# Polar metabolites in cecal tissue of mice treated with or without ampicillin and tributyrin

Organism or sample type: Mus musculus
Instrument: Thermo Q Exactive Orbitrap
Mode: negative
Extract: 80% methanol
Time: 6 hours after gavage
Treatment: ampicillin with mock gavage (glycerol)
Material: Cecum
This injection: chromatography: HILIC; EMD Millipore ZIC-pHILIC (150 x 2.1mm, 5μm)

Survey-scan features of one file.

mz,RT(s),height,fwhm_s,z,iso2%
448.113,986,9.0e5,36,1,3
193.035,988,1.4e6,15,1,1
333.059,994,5.9e5,14,1,4
135.030,996,1.7e6,60,1,-
145.014,998,5.4e6,17,1,-
101.025,998,2.6e6,17,1,1
229.012,998,5.5e5,25,1,-
194.946,1004,5.3e6,13,-,-
176.936,1004,3.5e6,13,-,-
292.923,1004,6.2e5,11,-,-
96.970,1005,3.0e7,22,1,1
78.959,1005,5.7e6,22,-,-
254.982,1005,2.7e6,23,-,-
259.022,1005,1.1e6,17,1,2
273.007,1005,6.1e5,15,1,5
445.053,1006,1.8e6,15,1,3
601.139,1006,9.8e5,17,1,6
503.162,1008,7.1e5,20,1,5
861.169,1011,5.7e5,20,1,9
763.192,1013,6.0e6,18,1,9
711.220,1015,1.3e7,16,1,8
665.215,1015,1.2e7,16,1,8
133.014,1020,1.3e8,16,1,1
115.004,1022,9.7e6,20,1,1
71.014,1022,1.7e6,22,1,-
275.022,1022,1.1e6,13,1,-
505.988,1029,7.8e6,17,1,3
535.037,1031,1.0e6,17,1,4
565.048,1037,2.1e7,15,1,5
135.030,1046,4.9e6,25,1,1
207.015,1046,1.3e6,23,1,2
314.019,1048,1.6e6,21,1,5
223.046,1050,1.8e6,17,1,1
124.007,1054,6.9e5,19,1,5
195.992,1056,1.4e6,17,1,4
259.022,1056,1.1e6,17,1,-
152.002,1056,5.1e5,16,1,4
184.986,1067,1.4e6,23,-,-
209.030,1069,4.1e6,25,-,-
203.020,1069,5.4e5,19,1,-
744.085,1073,6.7e5,14,1,7
535.085,1075,3.0e6,16,2,-
191.020,1079,1.2e6,46,-,-
259.013,1087,5.3e5,15,1,4
236.023,1090,5.6e5,11,1,5
611.145,1094,2.2e7,15,1,10
305.069,1096,1.6e6,15,2,-
88.988,1096,5.6e5,17,-,-
469.204,1096,1.7e6,9,1,4
128.010,1098,7.2e5,13,-,-
173.009,1100,2.1e6,17,1,2
129.019,1100,1.3e6,17,1,1
85.030,1100,5.4e5,17,1,-
649.101,1100,2.3e6,19,1,17
687.057,1102,7.3e5,17,1,27
725.013,1102,5.3e5,15,-,-
128.010,1109,8.3e5,15,-,-
96.960,1111,3.4e6,17,-,-
144.955,1119,6.6e5,27,-,-
350.833,1119,6.2e5,21,1,-
128.960,1121,3.4e7,29,1,8
266.872,1121,2.0e6,23,1,18
100.965,1121,1.8e6,29,-,-
238.877,1121,8.8e5,23,1,22
95.986,1121,8.8e5,31,1,7
123.981,1121,8.3e5,31,-,-
116.960,1121,7.1e5,31,-,-
268.887,1121,6.6e5,23,-,-
111.009,1121,5.8e5,8,-,-
191.020,1123,6.9e6,19,1,1
250.898,1130,1.1e6,13,-,-
234.924,1136,1.6e6,15,1,8
206.929,1136,6.7e5,15,-,-
112.986,1144,7.8e7,31,-,-
100.986,1144,9.5e5,33,-,-
84.991,1146,1.0e7,31,1,-
152.978,1146,3.9e6,27,1,1
180.973,1146,2.2e6,25,1,2
56.996,1146,1.5e6,33,-,-
316.948,1146,9.5e5,21,-,-
114.990,1146,7.1e5,29,-,-
108.007,1146,6.0e5,29,-,-
218.950,1148,3.8e6,23,-,-
248.960,1148,2.6e6,23,1,-
113.989,1148,1.7e6,31,-,-
190.955,1148,1.7e6,21,1,-
220.966,1148,1.3e6,23,-,-
286.937,1148,1.3e6,21,1,-
288.953,1148,9.0e5,19,1,-
490.900,1148,5.1e5,17,1,-
258.942,1149,1.0e6,19,-,-
145.098,1153,1.9e6,23,1,-
128.010,1174,1.4e6,458,-,-
173.104,1176,2.5e6,23,1,-
116.929,1239,1.7e6,155,-,-
194.906,1239,5.0e5,103,-,-
158.979,1491,6.1e5,417,-,-
88.041,1714,5.3e5,61,-,-
106.041,1757,1.8e6,8,1,-
62.997,1775,5.9e5,130,-,-
